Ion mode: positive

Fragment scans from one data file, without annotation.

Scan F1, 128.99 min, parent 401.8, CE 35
257.5:146 272.7:150 274.2:141 285.8:330 304.0:193 310.1:407 311.3:228 323.0:137 324.0:151 325.2:156 327.2:146 327.9:237 329.3:284 330.0:172 337.1:145 341.0:214 342.2:228 342.9:239 357.0:194 357.8:281 358.9:169 359.9:424 360.9:481 373.8:175 377.9:292 378.8:999 381.2:268 383.2:939 384.0:648 384.8:212 385.9:171 387.4:160 390.3:171 392.7:227 395.2:211 401.9:460

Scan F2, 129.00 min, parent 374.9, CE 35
247.0:230 248.1:210 254.1:198 260.1:180 261.8:357 262.9:192 284.1:413 285.1:284 291.5:196 299.8:326 301.1:548 302.0:493 303.0:380 305.2:192 306.5:209 312.6:535 313.9:290 315.2:235 316.2:333 329.8:417 331.2:577 331.9:326 332.8:415 333.8:563 346.2:206 346.9:399 348.9:388 349.9:203 351.3:866 352.0:599 356.2:999 357.1:978 358.2:476 359.8:264 362.6:235 372.1:184

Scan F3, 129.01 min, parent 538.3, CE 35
221.1:28 281.1:268 282.2:193 283.1:261 298.8:430 299.9:217 300.7:410 416.0:29 417.1:79 519.3:33 520.1:308 521.1:999

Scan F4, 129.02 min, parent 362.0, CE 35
204.1:87 221.1:114 244.1:75 245.1:478 246.1:136 248.1:119 272.0:159 276.0:107 287.8:331 289.0:103 289.8:313 290.7:78 291.9:84 298.4:124 300.2:119 301.7:266 302.3:227 304.2:300 305.7:203 316.9:304 317.9:999 319.0:737 320.0:326 320.9:259 332.8:110 333.8:93 335.0:96 335.8:94 336.8:100 338.2:207 338.8:200 342.4:98 343.4:340 344.1:530 359.2:136 361.7:849

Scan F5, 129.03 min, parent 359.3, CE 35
213.4:69 241.1:66 246.9:67 249.0:70 255.0:92 269.1:144 271.0:203 273.0:79 274.7:164 278.1:63 282.9:121 284.5:142 285.1:123 286.1:73 289.1:300 295.0:116 296.2:61 298.9:660 300.0:138 305.8:151 313.6:102 314.9:214 315.9:131 317.0:262 317.9:776 333.9:87 335.2:262 336.0:793 339.2:76 340.4:83 341.2:999 342.2:63 345.7:64 347.6:137 349.7:156 354.0:64

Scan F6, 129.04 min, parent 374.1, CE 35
187.2:95 245.9:95 247.3:98 260.2:103 281.9:127 285.9:182 293.5:88 300.3:89 301.8:150 303.1:69 303.9:80 309.6:98 313.4:85 314.2:74 314.9:74 315.9:101 317.0:82 318.2:70 318.9:79 328.4:78 330.0:234 331.1:85 332.2:90 332.9:453 346.0:106 347.3:63 350.9:999 355.2:178 356.2:347 356.9:92 358.1:104 361.5:77 362.3:70 365.0:79 366.1:94 373.7:452

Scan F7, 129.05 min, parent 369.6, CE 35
211.9:98 247.0:51 254.0:103 281.1:135 282.0:203 295.1:80 296.2:85 297.0:46 298.4:196 299.1:191 305.8:44 309.3:137 310.2:849 313.1:128 324.1:80 324.9:157 325.9:108 327.0:334 328.1:999 328.8:49 341.2:82 342.1:71 344.1:78 345.2:265 345.9:933 346.8:48 349.0:84 351.2:569 352.1:90 354.6:106 358.3:105 359.6:56 360.6:54 363.0:214 364.0:263 367.1:59

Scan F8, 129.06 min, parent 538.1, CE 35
221.2:25 256.3:23 281.1:232 282.0:261 283.1:115 298.2:31 298.8:348 299.8:347 300.7:136 415.1:23 416.1:48 417.2:34 519.9:999 521.0:329 538.1:20

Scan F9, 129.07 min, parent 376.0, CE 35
231.1:225 245.1:326 246.8:336 256.6:181 257.6:229 262.9:300 268.0:191 286.1:228 287.9:223 290.8:185 296.7:247 301.8:345 303.2:235 304.0:623 312.0:554 313.3:408 316.1:522 317.0:216 318.0:223 320.8:281 330.9:439 331.8:999 332.9:437 333.9:300 335.0:670 347.8:882 349.2:274 350.0:184 352.0:204 352.9:624 357.4:747 358.2:915 359.0:289 360.6:273 364.1:260 366.8:204

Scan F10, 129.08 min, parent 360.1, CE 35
234.0:90 240.0:73 241.9:73 244.1:349 245.1:63 247.8:86 262.1:142 268.1:62 269.9:144 271.8:160 283.9:90 286.1:162 287.4:87 288.0:143 289.1:71 290.1:164 295.7:87 298.1:67 300.0:219 301.2:105 302.1:76 303.8:139 315.9:394 316.9:73 317.9:124 318.9:203 331.9:143 333.1:66 335.7:78 336.9:999 340.0:107 341.4:101 342.0:484 344.9:62 350.9:128 359.9:360

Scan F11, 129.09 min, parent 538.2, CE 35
221.0:36 281.2:329 282.1:306 283.2:171 298.2:77 298.9:409 299.9:433 300.8:206 359.0:24 415.1:25 416.1:66 417.2:57 519.4:123 520.0:999 520.9:568

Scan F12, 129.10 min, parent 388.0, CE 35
233.8:94 256.1:105 259.1:213 260.2:104 261.7:213 269.0:104 270.1:244 271.1:127 272.0:169 277.9:87 298.1:144 299.2:203 300.1:105 307.4:88 311.2:153 314.0:140 316.2:647 318.1:194 327.3:152 328.1:260 330.1:234 331.2:201 342.7:162 344.0:491 345.2:198 346.1:183 347.0:368 364.0:145 364.8:999 369.5:568 370.2:399 371.2:224 376.0:103 378.6:138 385.7:156 387.9:579

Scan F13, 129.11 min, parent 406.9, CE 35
262.2:285 277.1:148 288.9:188 290.0:208 292.4:275 316.9:999 317.9:507 319.0:127 330.3:179 333.1:279 333.9:116 335.0:418 343.2:148 344.1:122 345.1:171 346.1:687 346.9:204 348.2:290 349.2:128 350.9:163 362.2:351 363.0:179 364.0:264 364.9:389 366.0:677 371.9:116 378.2:123 378.9:143 380.8:120 383.1:611 383.9:978 388.2:441 389.0:562 401.5:302 402.1:182 406.8:842

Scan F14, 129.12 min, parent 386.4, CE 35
235.9:105 252.0:187 253.8:120 257.9:282 259.0:134 266.0:134 270.0:325 272.1:142 273.1:146 275.9:336 276.8:128 279.9:128 294.0:161 295.9:202 297.9:435 299.4:162 306.1:155 309.6:159 310.3:434 312.1:302 313.2:316 314.1:204 315.2:205 326.1:676 327.0:544 328.2:286 329.0:569 341.8:330 342.9:431 344.1:200 345.0:591 358.6:161 360.7:181 362.7:636 368.1:999 369.1:270

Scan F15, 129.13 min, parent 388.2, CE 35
216.1:61 228.1:72 233.9:63 260.0:143 261.3:80 262.0:72 270.0:80 272.0:181 275.3:68 277.8:123 284.4:102 298.0:66 300.0:85 312.0:116 314.0:94 315.2:146 316.0:330 317.1:143 318.0:148 328.0:284 329.1:77 330.0:109 332.0:128 343.2:75 344.1:232 345.4:165 346.4:204 347.1:424 360.4:82 364.7:999 369.6:120 370.3:285 371.3:329 376.3:78 379.9:71 387.9:399

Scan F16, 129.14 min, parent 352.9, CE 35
198.9:43 223.3:69 231.0:42 235.0:58 239.2:52 263.0:79 265.1:72 274.8:178 276.9:90 280.8:82 282.2:999 283.1:179 287.5:49 288.2:55 292.0:98 293.0:64 294.9:53 308.0:170 308.9:233 309.7:98 310.5:220 311.2:701 312.0:304 324.6:102 326.4:45 328.0:131 329.1:689 329.9:960 334.2:384 335.2:557 338.2:53 341.5:53 342.8:40 346.8:105 347.8:233 352.9:305

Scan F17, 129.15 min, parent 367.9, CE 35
148.9:251 177.0:253 197.0:132 238.9:115 250.1:160 257.0:121 275.9:86 277.9:146 293.3:78 294.0:219 296.1:189 297.0:85 297.6:118 303.1:126 308.1:159 310.2:122 311.0:95 311.9:192 313.3:112 322.2:92 323.3:214 324.1:268 325.0:94 326.1:502 327.1:253 339.8:164 342.0:109 343.9:199 344.9:529 348.9:100 349.8:999 356.5:78 362.2:108 363.1:180 365.2:99 367.8:506

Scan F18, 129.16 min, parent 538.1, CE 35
221.0:25 281.1:296 282.1:254 283.0:140 297.9:23 298.7:404 299.7:407 300.7:183 415.1:23 416.1:57 417.0:42 520.0:999 520.9:422

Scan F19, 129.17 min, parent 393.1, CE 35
149.0:999 150.0:396 167.0:189 167.9:115 261.9:80 263.0:101 279.1:204 280.0:389 281.0:116 281.6:70 303.1:313 305.4:71 317.1:74 318.9:139 319.8:82 320.9:246 322.0:166 322.9:102 333.1:139 334.1:117 334.8:77 335.9:114 336.9:365 347.9:130 349.0:166 349.9:75 351.0:134 351.8:192 352.5:134 364.5:127 369.3:167 370.0:204 375.0:315 378.4:85 380.8:127 383.4:155

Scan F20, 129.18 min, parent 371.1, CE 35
147.0:40 240.8:68 252.3:21 253.1:34 258.9:41 281.1:23 282.2:35 283.1:32 297.1:21 299.0:44 300.0:46 301.0:49 302.0:21 310.9:175 312.4:34 315.0:27 326.9:36 327.9:138 329.1:91 329.9:138 342.8:37 344.9:57 346.7:35 347.8:265 351.1:24 352.3:54 353.2:189 355.1:999 356.1:24 358.7:34 362.5:22 363.5:22 364.4:25 365.3:35 370.8:307

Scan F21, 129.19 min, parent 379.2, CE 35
234.1:140 249.0:111 261.0:130 262.9:115 266.8:222 273.0:74 287.0:87 289.0:296 289.9:84 290.9:112 291.9:106 303.0:189 304.9:262 306.4:171 307.0:134 307.9:304 317.8:85 318.8:277 320.9:105 321.9:81 323.0:999 334.2:184 334.9:261 335.8:166 336.8:143 337.8:339 344.9:75 351.1:271 351.9:105 352.9:79 355.9:275 361.1:541 362.2:90 368.5:72 369.7:248 378.8:527

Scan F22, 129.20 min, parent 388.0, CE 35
214.3:106 253.1:121 259.0:235 259.9:131 261.7:102 270.1:127 271.1:152 272.2:147 290.0:82 298.0:96 299.1:87 300.2:138 301.9:87 311.1:273 314.1:216 314.9:119 316.0:578 317.1:144 318.0:115 324.3:85 327.5:192 328.2:135 329.0:108 330.0:177 331.2:181 343.1:186 344.0:352 346.0:378 347.0:461 359.9:105 364.7:999 369.3:291 370.1:441 371.2:198 377.2:105 388.0:424

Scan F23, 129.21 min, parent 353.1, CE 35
205.8:45 263.0:98 264.7:72 269.0:79 275.0:124 276.9:86 278.8:109 279.6:61 281.0:145 282.1:574 283.2:261 284.1:50 288.8:49 292.9:258 295.1:185 297.1:119 298.4:70 307.1:81 307.8:71 308.8:292 309.9:61 310.9:314 312.0:342 325.1:207 326.5:123 327.6:109 329.0:321 329.9:999 334.6:133 335.3:280 341.0:91 342.9:60 346.0:62 347.3:299 347.9:183 353.0:701

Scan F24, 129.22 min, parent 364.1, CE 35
171.9:65 175.8:72 244.1:114 245.2:106 246.2:69 247.0:126 248.0:135 249.5:75 273.9:226 276.0:110 278.7:82 288.1:90 290.1:124 290.9:108 291.8:149 293.2:74 304.1:133 305.9:833 306.6:82 307.5:145 318.9:242 320.0:999 320.9:225 322.0:132 322.9:181 335.6:215 336.5:92 337.6:71 340.5:292 341.2:167 345.9:406 346.9:79 355.0:109 358.3:85 361.7:78 363.7:340

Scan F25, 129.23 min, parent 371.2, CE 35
128.9:50 147.0:34 225.3:25 240.7:26 251.0:23 252.9:25 258.9:69 266.9:30 281.0:25 283.0:29 295.3:41 296.9:87 299.0:42 299.9:32 300.8:28 309.1:35 311.0:75 312.8:23 314.8:34 327.0:34 327.9:67 328.9:50 329.9:146 342.6:25 343.5:33 344.6:25 347.7:337 348.7:32 353.0:150 354.4:64 355.1:999 359.0:31 361.8:54 362.6:24 365.7:39 370.8:346

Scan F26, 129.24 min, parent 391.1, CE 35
148.9:787 166.9:300 262.0:113 263.0:78 270.9:100 274.1:241 279.0:320 280.8:75 302.9:78 314.6:167 316.9:128 317.9:189 319.0:334 319.9:117 321.8:113 330.0:94 331.1:275 333.0:84 334.2:101 335.1:128 344.9:120 346.1:121 347.0:575 347.8:331 348.9:103 350.1:509 352.6:79 362.5:182 364.8:110 367.7:999 371.8:94 373.0:850 375.8:79 382.5:176 384.4:83 390.8:910

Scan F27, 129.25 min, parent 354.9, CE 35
175.0:22 263.9:56 265.0:51 267.0:220 269.1:45 278.0:24 279.9:34 281.3:22 282.8:54 284.8:999 292.6:20 294.0:45 294.9:28 299.0:28 300.9:25 309.5:30 310.7:167 312.0:48 313.0:59 313.9:23 326.8:90 328.7:35 330.9:43 331.9:145 336.2:77 337.0:96 339.1:62 342.9:26 344.7:117 351.8:21 352.8:22 354.8:187

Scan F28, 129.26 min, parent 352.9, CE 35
206.9:78 212.1:60 235.2:56 239.1:71 262.9:137 275.0:69 277.1:136 279.0:110 280.5:205 282.2:999 283.1:191 292.1:125 293.0:81 295.2:62 297.1:68 297.9:56 308.0:126 308.9:274 310.1:78 311.1:728 312.0:270 324.8:221 325.8:71 326.8:205 327.9:197 328.8:494 329.7:852 334.2:330 335.2:427 337.9:75 340.8:148 342.8:83 344.1:113 346.3:52 347.7:91 353.0:362

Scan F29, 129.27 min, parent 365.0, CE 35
213.1:431 238.1:131 244.1:158 245.1:160 246.8:228 247.9:144 253.2:133 277.2:183 288.1:150 289.0:199 291.0:252 292.7:283 293.8:120 294.8:171 304.1:212 305.1:220 306.1:758 306.9:436 309.0:118 320.2:788 321.0:999 321.8:335 322.9:250 324.0:259 336.6:350 338.4:438 339.5:120 341.9:591 346.5:362 347.3:487 349.8:192 353.4:166 355.7:304 359.5:145 362.6:126 364.8:714

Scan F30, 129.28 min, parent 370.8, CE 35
253.5:69 259.4:75 264.0:105 278.2:66 280.0:157 282.0:168 284.0:72 296.0:86 296.9:186 297.9:140 299.1:96 300.1:223 301.4:58 306.1:74 307.1:79 308.3:143 310.1:999 311.1:310 315.1:90 325.4:96 326.1:201 327.2:134 328.0:280 329.1:528 329.9:87 346.2:116 346.9:217 347.8:379 351.9:839 353.1:183 355.1:203 358.9:121 361.2:69 363.6:67 364.6:178 370.8:431

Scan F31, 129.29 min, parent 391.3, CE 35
112.9:25 148.8:999 166.8:214 191.1:34 260.4:91 262.1:26 263.1:43 273.1:37 274.1:45 277.7:26 279.0:317 300.6:53 305.3:46 314.5:35 315.2:39 317.1:64 318.0:84 319.0:141 330.9:125 332.9:35 344.8:30 346.0:50 347.0:188 348.0:87 349.1:68 350.0:231 362.9:75 363.9:26 364.8:48 367.2:85 367.9:343 372.9:216 374.1:77 380.4:30 385.2:58 391.1:173

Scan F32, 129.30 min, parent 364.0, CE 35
148.9:85 193.1:98 244.0:200 246.3:178 247.0:204 248.0:215 274.1:134 287.9:95 289.5:213 290.2:98 291.2:172 292.0:136 293.9:113 303.1:107 304.0:79 306.1:588 307.0:132 309.1:101 318.9:497 319.9:999 320.8:261 322.0:181 322.9:101 335.6:221 337.2:172 338.8:83 339.8:190 340.9:286 345.1:265 346.2:258 347.5:81 352.9:128 354.3:107 355.8:91 357.5:99 364.0:153

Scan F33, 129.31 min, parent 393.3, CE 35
260.8:314 264.2:118 271.1:132 273.1:152 274.9:202 281.1:138 288.8:109 300.9:180 302.9:802 303.9:160 304.9:267 305.6:225 316.2:113 317.0:177 318.8:545 320.2:403 320.8:507 321.9:332 324.2:182 332.0:189 333.1:246 335.0:235 336.9:999 348.8:326 349.7:315 350.8:293 352.0:598 364.8:718 366.9:133 368.2:158 369.2:260 369.9:376 372.6:144 375.1:628 378.2:163 384.2:249

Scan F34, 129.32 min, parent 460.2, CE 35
218.0:144 228.1:97 235.7:118 302.1:102 310.1:209 315.4:101 329.9:126 332.2:946 333.9:146 338.1:98 344.1:97 347.7:971 350.0:98 366.0:160 369.9:234 372.1:120 375.1:122 386.0:186 387.4:112 388.2:580 389.2:127 390.0:169 400.2:420 402.4:190 403.6:141 415.3:105 416.0:109 417.3:214 418.2:221 418.9:395 432.0:90 436.5:239 441.9:999 443.2:586 451.0:150 459.8:659

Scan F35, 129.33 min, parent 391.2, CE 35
112.8:52 148.9:999 166.9:185 246.9:53 251.0:48 259.0:54 260.2:113 263.0:49 274.1:75 277.1:66 278.5:60 279.1:332 300.9:147 302.7:50 304.3:81 317.0:48 318.0:76 319.0:194 319.9:60 320.9:59 327.0:55 331.0:145 332.9:95 335.0:57 347.0:219 347.9:123 348.9:69 350.0:417 362.9:209 364.5:56 366.9:109 367.8:518 373.0:388 374.3:62 382.5:88 390.8:499

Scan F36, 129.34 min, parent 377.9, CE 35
244.8:95 245.9:108 247.1:104 248.0:176 249.0:94 262.0:172 265.9:202 288.1:110 289.9:127 290.9:153 292.0:160 301.5:171 303.9:167 304.9:133 305.8:248 317.0:205 318.2:231 319.0:99 320.1:122 322.0:746 331.6:95 333.0:714 333.9:999 335.0:146 335.9:129 350.0:302 350.8:113 353.8:180 354.7:267 359.2:257 360.2:168 365.1:103 368.1:103 371.7:104 374.8:127 377.9:295

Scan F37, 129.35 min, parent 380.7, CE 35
261.9:146 264.0:130 268.1:180 274.1:225 277.0:129 289.9:314 291.1:394 291.8:162 293.0:245 304.0:292 306.1:303 307.2:266 308.0:149 309.1:280 310.2:194 319.5:128 320.1:232 321.1:211 322.0:180 323.0:225 324.1:326 336.1:394 337.2:237 338.1:128 339.0:656 340.0:170 352.0:289 352.8:330 356.9:582 357.9:210 362.1:751 363.1:619 366.3:194 370.9:131 371.9:152 380.6:999

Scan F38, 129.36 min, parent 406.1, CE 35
216.7:143 239.8:237 270.9:176 271.9:131 276.2:215 287.9:133 290.0:267 299.9:146 314.2:140 316.0:686 316.9:470 318.0:161 318.8:210 319.8:185 329.9:289 331.2:138 331.9:269 333.0:495 333.8:502 334.7:288 341.8:185 345.2:238 346.1:648 347.4:166 348.1:400 350.0:174 362.0:862 363.1:132 364.2:603 364.9:553 378.0:444 382.6:465 386.2:149 387.2:270 388.2:740 405.7:999

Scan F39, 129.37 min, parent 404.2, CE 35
230.0:139 245.1:211 247.7:594 258.1:220 270.0:250 276.0:800 287.9:297 313.7:671 315.0:354 316.1:178 327.9:443 329.1:204 330.1:383 331.4:301 332.2:856 333.4:161 340.1:258 342.9:130 343.9:593 345.0:144 345.8:156 347.4:138 359.9:453 361.2:496 362.2:393 362.9:481 375.9:469 378.7:189 380.7:699 385.5:534 386.1:999 387.3:247 392.2:152 392.9:239 402.4:166 404.3:184

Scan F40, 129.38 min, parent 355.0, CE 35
264.9:43 267.0:263 269.0:77 282.8:48 285.0:999 295.2:20 296.6:21 299.1:26 310.8:135 312.1:29 313.1:32 314.0:46 327.0:75 328.0:35 328.8:52 330.8:39 331.9:125 336.7:83 337.4:40 339.1:52 342.7:21 344.8:72 349.4:42 354.9:251
